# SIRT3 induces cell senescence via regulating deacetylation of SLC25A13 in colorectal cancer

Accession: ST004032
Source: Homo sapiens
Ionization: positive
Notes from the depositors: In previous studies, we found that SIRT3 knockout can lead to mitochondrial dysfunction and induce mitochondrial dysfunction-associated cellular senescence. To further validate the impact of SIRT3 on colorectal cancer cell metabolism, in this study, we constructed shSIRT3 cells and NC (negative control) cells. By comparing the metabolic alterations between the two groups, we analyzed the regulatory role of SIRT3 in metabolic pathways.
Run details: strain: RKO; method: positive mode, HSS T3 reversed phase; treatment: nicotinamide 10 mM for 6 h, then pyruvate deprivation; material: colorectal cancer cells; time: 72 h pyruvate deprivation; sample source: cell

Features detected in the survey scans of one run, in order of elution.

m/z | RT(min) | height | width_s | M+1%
129.054 | 3.86 | 1.1e6 | 35 | -
117.054 | 3.86 | 1.1e6 | 266 | -
158.117 | 3.86 | 4.3e5 | 60 | -
143.033 | 3.88 | 2.9e6 | 81 | -
121.065 | 3.88 | 2.1e6 | 70 | 14
156.101 | 3.88 | 4.2e5 | 38 | -
99.055 | 3.88 | 3.5e5 | 130 | -
182.091 | 3.88 | 3.4e5 | 11 | -
116.070 | 3.89 | 3.3e6 | 277 | -
182.072 | 3.89 | 1.3e6 | 10 | -
96.841 | 3.89 | 6.4e5 | 4 | -
182.070 | 3.89 | 4.1e5 | 9 | -
102.091 | 3.91 | 4.1e6 | 27 | -
789.159 | 3.91 | 3.0e6 | 31 | 31
308.581 | 3.91 | 5.0e5 | 15 | -
118.065 | 3.91 | 4.2e5 | 9 | -
95.049 | 3.92 | 5.0e6 | 12 | 6
613.156 | 3.92 | 2.8e6 | 24 | -
121.065 | 3.92 | 2.3e6 | 21 | -
363.153 | 3.92 | 1.5e6 | 7 | 21
137.059 | 3.92 | 9.1e5 | 18 | -
183.077 | 3.92 | 6.0e5 | 9 | -
103.054 | 3.92 | 5.4e5 | 8 | -
426.149 | 3.92 | 4.0e5 | 10 | -
313.138 | 3.92 | 3.8e5 | 7 | -
77.039 | 3.92 | 3.6e5 | 9 | -
204.062 | 3.94 | 1.5e6 | 14 | -
90.055 | 3.95 | 3.6e6 | 23 | -
109.065 | 3.95 | 4.1e5 | 15 | -
132.065 | 3.97 | 4.3e6 | 10 | 9
154.047 | 3.97 | 1.2e6 | 10 | -
614.159 | 3.97 | 6.2e5 | 24 | -
101.096 | 3.98 | 4.8e6 | 20 | -
102.055 | 3.98 | 3.3e6 | 6 | -
308.079 | 3.98 | 1.6e6 | 22 | -
233.148 | 3.98 | 3.4e5 | 6 | -
90.055 | 3.99 | 3.2e6 | 95 | -
99.044 | 3.99 | 2.4e6 | 104 | 6
124.039 | 3.99 | 1.7e6 | 19 | -
138.054 | 4.01 | 2.1e6 | 50 | -
